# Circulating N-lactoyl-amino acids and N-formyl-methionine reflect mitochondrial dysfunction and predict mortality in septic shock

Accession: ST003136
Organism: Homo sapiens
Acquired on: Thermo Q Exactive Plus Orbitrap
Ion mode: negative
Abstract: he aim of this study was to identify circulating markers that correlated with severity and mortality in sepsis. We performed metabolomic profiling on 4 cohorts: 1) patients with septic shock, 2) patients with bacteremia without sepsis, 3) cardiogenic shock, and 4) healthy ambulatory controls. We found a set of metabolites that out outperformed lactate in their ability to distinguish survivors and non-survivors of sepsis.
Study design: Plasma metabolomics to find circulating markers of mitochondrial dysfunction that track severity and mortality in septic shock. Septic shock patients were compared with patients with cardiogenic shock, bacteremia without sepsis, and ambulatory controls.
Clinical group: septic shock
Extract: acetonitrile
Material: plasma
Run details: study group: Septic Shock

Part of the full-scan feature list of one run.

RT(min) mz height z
1.82 210.089 1.5e5 -
1.82 375.080 9.6e4 -
1.82 744.567 7.3e4 -
1.82 405.083 5.4e4 -
1.84 117.030 5.7e5 -
1.84 476.278 3.6e5 1
1.84 885.550 2.4e5 1
1.84 762.585 1.8e5 1
1.84 153.019 1.7e5 -
1.84 498.290 1.6e5 1
1.84 307.104 7.8e4 -
1.84 223.065 7.0e4 -
1.84 203.129 6.3e4 -
1.84 461.124 5.9e4 -
1.84 411.203 5.9e4 -
1.84 200.057 5.4e4 -
1.84 166.015 5.2e4 -
1.84 169.048 5.0e4 -
1.84 747.566 4.9e4 -
1.84 398.124 4.7e4 -
1.86 394.056 8.4e5 1
1.86 268.998 6.2e5 1
1.86 399.034 4.1e5 1
1.86 274.080 3.9e5 -
1.86 134.895 3.5e5 -
1.86 452.279 2.7e5 1
1.86 377.095 2.5e5 1
1.86 205.044 2.2e5 -
1.86 243.992 1.6e5 -
1.86 164.035 1.4e5 -
1.86 427.271 1.2e5 1
1.86 136.892 1.1e5 -
1.86 240.036 8.2e4 -
1.86 200.093 6.7e4 -
1.86 281.977 5.8e4 -
1.86 857.519 5.0e4 -
1.86 222.114 5.0e4 -
1.88 336.038 8.6e5 1
1.88 113.097 6.8e5 -
1.88 231.066 4.8e5 1
1.88 331.061 3.3e5 1
1.88 130.066 3.0e5 1
1.88 168.981 2.3e5 -
1.88 108.021 2.2e5 -
1.88 171.103 2.0e5 -
1.88 133.051 2.0e5 -
1.88 213.045 1.9e5 -
1.88 225.186 1.3e5 -
1.88 134.007 1.0e5 -
1.88 302.099 9.8e4 -
1.88 148.019 9.6e4 -
1.88 446.088 9.1e4 -
1.88 369.034 7.3e4 -
1.88 216.088 6.3e4 -
1.88 283.975 5.3e4 -
1.88 94.995 5.2e4 -
1.88 326.111 5.2e4 -
1.88 212.081 5.0e4 -
1.88 237.062 5.0e4 -
1.90 243.056 1.0e6 1
1.90 156.024 4.3e5 -
1.90 222.992 3.8e5 -
1.90 212.038 1.7e5 -
1.90 199.018 1.4e5 -
1.90 119.947 5.2e4 -
1.90 374.011 5.2e4 -
1.90 184.019 5.0e4 -
1.90 101.981 4.8e4 -
1.92 367.037 1.8e5 -
1.92 314.100 1.6e5 -
1.92 372.015 1.1e5 -
1.92 213.017 1.0e5 -
1.92 350.076 9.0e4 -
1.92 83.037 6.8e4 -
1.92 94.992 6.6e4 -
1.92 183.066 6.1e4 -
1.94 87.045 4.5e5 1
1.94 116.929 2.5e5 -
1.94 91.030 2.3e5 -
1.94 172.958 1.6e5 -
1.94 197.043 1.5e5 -
1.94 295.124 1.3e5 1
1.94 188.072 7.3e4 -
1.94 197.118 6.7e4 -
1.94 155.033 6.3e4 -
1.94 146.082 6.2e4 -
1.94 189.041 6.1e4 -
1.94 114.101 5.2e4 -
1.96 160.040 7.5e4 -
1.96 143.035 6.7e4 -
1.96 226.997 5.9e4 -
1.96 186.077 5.6e4 -
1.96 298.076 5.1e4 -
1.96 96.970 4.9e4 -
1.96 157.062 4.8e4 -
1.99 161.046 3.0e5 -
1.99 127.077 1.9e5 -
1.99 197.022 8.2e4 -
1.99 271.094 7.0e4 -
1.99 239.060 5.2e4 -
1.99 187.098 4.8e4 -
2.01 179.035 5.0e5 1
2.01 221.067 2.6e5 -
2.01 200.129 1.3e5 -
2.01 429.234 8.4e4 -
2.01 385.208 6.0e4 -
2.01 277.093 5.1e4 -
2.03 288.930 3.8e5 -
2.03 163.051 1.7e5 -
2.03 242.176 1.4e5 -
2.03 115.036 1.1e5 -
2.03 142.087 6.7e4 -
2.03 176.072 5.1e4 -
2.03 178.015 4.8e4 -
2.05 199.023 1.5e5 -
2.05 473.261 6.1e4 -
2.05 145.041 5.9e4 -
2.07 215.072 2.1e5 1
2.07 147.045 1.7e5 -
2.07 210.986 1.1e5 -
2.07 329.013 1.1e5 -
2.07 257.028 5.4e4 -
2.07 517.287 4.7e4 -
2.09 125.036 1.8e5 -
2.09 400.998 9.4e4 -
2.09 256.098 5.2e4 -
2.09 391.286 5.1e4 -
2.11 142.917 9.9e5 -
2.11 140.919 9.5e5 -
2.11 127.040 5.5e5 1
2.11 162.013 2.7e5 -
2.11 218.927 2.3e5 -
2.11 447.206 1.6e5 1
2.11 317.099 1.5e5 -
2.11 136.040 1.2e5 -
2.11 290.913 7.6e4 -
2.11 292.910 6.4e4 -
2.11 253.967 6.0e4 -
2.13 71.014 1.2e6 1
2.13 115.004 6.5e5 1
2.13 114.986 2.5e5 -
2.13 339.002 1.3e5 -
2.13 188.995 1.2e5 -
2.13 160.922 9.0e4 -
2.13 162.920 8.2e4 -
2.13 303.681 5.2e4 -
2.13 255.965 5.1e4 -
2.13 167.852 5.0e4 -
2.13 139.040 4.8e4 -
2.15 290.016 2.3e5 1
2.15 182.825 1.7e5 -
2.15 135.030 1.4e5 -
2.15 222.765 9.8e4 -
2.15 180.827 9.2e4 -
2.17 178.844 5.8e5 -
2.17 375.605 1.5e5 -
2.17 337.004 1.5e5 -
2.17 373.607 1.2e5 -
2.17 574.252 1.1e5 1
2.17 377.603 1.1e5 -
2.17 184.823 1.0e5 -
2.17 224.763 7.9e4 -
2.17 626.346 7.4e4 1
2.17 228.954 6.5e4 -
2.17 209.067 6.2e4 -
2.17 80.919 6.2e4 -
2.17 585.331 5.9e4 -
2.17 526.294 5.3e4 -
2.17 301.683 4.9e4 -
2.19 180.842 5.6e5 -
2.19 451.234 4.1e5 1
2.19 220.926 2.1e5 -
2.19 207.051 1.6e5 -
2.19 579.350 1.6e5 -
2.19 563.347 1.2e5 1
2.19 119.050 1.0e5 -
2.19 369.156 1.0e5 -
2.19 211.047 1.0e5 -
2.19 257.078 9.8e4 -
2.19 473.137 9.0e4 -
2.19 226.956 8.8e4 -
2.19 343.086 7.3e4 -
2.19 163.013 6.3e4 -
2.19 179.844 6.2e4 -
2.19 169.850 5.8e4 -
2.19 202.072 4.9e4 -
2.20 580.363 6.2e5 1
2.20 232.975 5.8e5 1
2.20 230.978 5.1e5 1
2.20 582.378 4.9e5 1
2.20 602.347 2.9e5 1
2.20 426.055 1.5e5 1
2.20 188.997 1.0e5 -
2.20 471.139 9.9e4 -
2.20 147.066 9.3e4 -
2.20 684.337 8.4e4 -
2.20 181.842 6.9e4 -
2.20 434.219 6.8e4 -
2.20 181.928 5.5e4 -
2.20 568.362 5.0e4 -
2.20 391.213 4.8e4 -
2.20 833.520 4.8e4 -
2.20 157.102 4.7e4 -
2.22 305.187 5.2e5 -
2.22 485.046 2.9e5 1
2.22 197.057 2.7e5 -
2.22 177.129 9.5e4 -
2.22 565.363 9.5e4 -
2.24 194.056 2.2e5 -
2.24 222.122 1.4e5 -
2.24 132.067 9.2e4 -
2.24 160.992 8.1e4 -
2.24 311.223 7.7e4 -
2.24 173.036 7.0e4 -
2.26 111.020 5.0e5 -
2.26 113.061 9.7e4 -
2.26 373.177 8.8e4 -
2.26 152.049 6.8e4 -
2.28 133.066 8.3e5 1
2.28 273.972 6.8e5 1
2.28 117.071 4.0e5 1
2.28 449.255 2.5e5 -
2.28 113.036 1.7e5 -
2.28 124.040 1.4e5 -
2.28 115.015 1.0e5 -
2.28 345.156 9.7e4 -
2.28 253.083 8.2e4 -
2.28 179.071 6.6e4 -
2.30 221.118 9.6e5 -
2.30 254.623 3.6e5 2
2.30 218.046 1.4e5 -
2.30 106.044 1.2e5 -
2.30 270.946 1.1e5 -
2.30 272.944 1.1e5 -
2.30 306.191 9.4e4 -
2.30 199.134 8.4e4 -
2.30 194.036 8.3e4 -
2.30 187.028 8.3e4 -
2.30 105.038 8.2e4 -
2.30 140.986 7.1e4 -
2.30 316.019 5.9e4 -
2.30 210.008 4.7e4 -
2.30 321.003 4.7e4 -
2.32 200.031 7.6e5 1
2.32 156.042 5.4e5 -
2.32 578.347 4.8e5 -
2.32 167.083 3.0e5 1
2.32 91.030 2.5e5 -
2.32 285.062 1.5e5 -
2.32 561.331 9.9e4 -
2.32 135.045 9.6e4 -
2.32 183.027 8.9e4 -
2.32 183.139 7.8e4 -
2.32 479.298 7.7e4 -
2.32 540.331 7.6e4 1
2.32 439.234 7.1e4 -
2.32 237.125 5.8e4 -
2.32 319.005 5.6e4 -
2.32 223.134 5.4e4 -
2.32 176.002 5.2e4 -
2.32 198.114 5.1e4 -
2.32 96.021 5.0e4 -
2.34 150.056 1.2e6 1
2.34 537.331 5.4e5 1
2.34 500.279 3.8e5 1
2.34 524.278 3.7e5 1
2.34 199.109 3.5e5 -
2.34 174.044 2.5e5 -
2.34 480.310 2.0e5 1
2.34 170.979 1.8e5 -
2.34 556.326 1.8e5 -
2.34 367.140 1.2e5 -
2.34 239.079 1.0e5 -
2.34 139.051 9.8e4 -
2.34 194.997 8.4e4 -
2.34 276.994 7.2e4 -
2.34 552.331 6.6e4 1
2.34 530.302 6.3e4 -
2.34 264.018 6.0e4 -
2.34 596.357 5.6e4 -
2.34 900.451 5.3e4 1
2.34 261.007 5.0e4 -
2.36 389.101 1.6e5 -
2.36 259.130 1.1e5 -
2.36 92.026 7.5e4 -
2.36 275.056 6.5e4 -
2.36 278.993 5.8e4 -
2.36 195.043 5.4e4 -
2.36 343.213 5.4e4 -
2.36 152.012 5.2e4 -
2.36 227.050 5.2e4 -
2.36 235.086 4.7e4 -
2.38 129.019 8.9e5 -
2.38 130.066 3.7e5 1
2.38 392.122 1.5e5 -
2.38 143.046 1.2e5 -
2.38 374.255 8.8e4 -
2.38 386.073 6.1e4 -
2.40 93.035 2.6e5 -
2.40 181.054 1.5e5 -
2.40 387.080 1.3e5 -
2.40 160.040 1.2e5 -
2.40 260.064 1.1e5 -
2.40 106.041 9.3e4 -
2.40 127.001 8.7e4 -
2.40 194.053 7.9e4 -
2.40 228.994 6.3e4 -
2.40 257.042 5.5e4 -
2.40 293.971 5.3e4 -
2.40 131.066 5.0e4 -
2.40 292.083 4.8e4 -
2.42 113.024 9.1e5 1
2.42 85.005 9.1e5 -
2.42 174.056 6.2e5 1
2.42 171.139 5.7e5 1
2.42 119.035 4.7e5 -
2.42 156.991 2.8e5 -
2.42 478.294 2.6e5 -
2.42 241.075 1.3e5 -
2.42 595.131 1.1e5 -
2.42 216.028 9.7e4 -
2.42 600.173 6.4e4 -
2.42 468.115 6.0e4 -
2.42 242.985 5.5e4 -
2.42 157.062 5.4e4 -
2.44 441.096 9.9e4 -
2.44 790.361 9.4e4 -
2.46 127.999 7.4e5 -
2.46 129.056 5.0e5 -
2.46 405.142 5.5e4 -
2.46 244.932 4.7e4 -
2.48 701.155 8.7e5 1
2.48 103.004 7.9e5 -
2.48 493.104 6.9e5 -
2.48 613.046 4.2e5 -
2.48 96.970 2.0e5 -
2.48 649.118 1.9e5 -
2.48 723.138 1.5e5 -
2.48 523.103 1.1e5 -
2.48 489.102 4.9e4 -
2.50 169.123 4.8e5 -
2.50 134.895 4.0e5 -
2.50 294.863 3.9e5 -
2.50 461.078 1.8e5 -
2.50 226.987 5.5e4 -
2.52 145.051 6.3e5 -
2.52 295.198 5.4e5 -
2.52 173.046 1.1e5 -
2.52 657.332 1.0e5 -
2.52 608.253 1.0e5 -
2.52 165.019 7.6e4 -
2.54 295.006 1.2e6 -
2.54 83.025 1.0e6 -
2.54 129.056 8.4e5 -
2.54 193.035 6.5e5 -
2.54 341.169 5.1e5 2
2.54 287.611 4.0e5 -
2.54 72.993 3.9e5 -
2.54 476.279 3.4e5 1
2.54 139.007 3.2e5 -
2.54 263.077 3.1e5 -
2.54 71.050 2.9e5 -
2.54 175.098 2.6e5 -
2.54 469.226 2.2e5 -
2.54 227.068 2.1e5 -
2.54 229.081 2.0e5 -
2.54 203.129 2.0e5 -
2.54 512.268 1.9e5 -
2.54 117.929 1.6e5 -
2.54 249.063 1.6e5 -
2.54 181.051 1.5e5 -
2.54 95.980 1.3e5 -
2.54 273.020 1.3e5 -
2.54 99.007 1.3e5 -
2.54 102.020 1.2e5 -
2.54 176.984 1.1e5 -
2.54 158.994 1.1e5 -
2.54 128.072 1.1e5 -
2.54 185.013 1.0e5 -
2.54 181.018 1.0e5 -
2.54 198.992 1.0e5 -
2.54 187.007 7.5e4 -
2.54 185.046 7.4e4 -
2.54 140.010 7.2e4 -
2.57 171.081 8.6e5 1
2.57 295.056 5.9e5 -
2.57 145.087 5.7e5 -
2.57 143.050 5.4e5 -
2.57 175.025 5.4e5 -
2.57 452.278 4.4e5 1
2.57 487.122 4.1e5 -
2.57 76.970 3.9e5 -
2.57 319.140 3.8e5 -
2.57 317.512 3.1e5 -
2.57 85.066 3.1e5 -
2.57 173.957 2.4e5 -
2.57 310.903 2.3e5 -
2.57 412.998 2.2e5 -
2.57 170.013 2.2e5 -
2.57 174.955 2.2e5 -
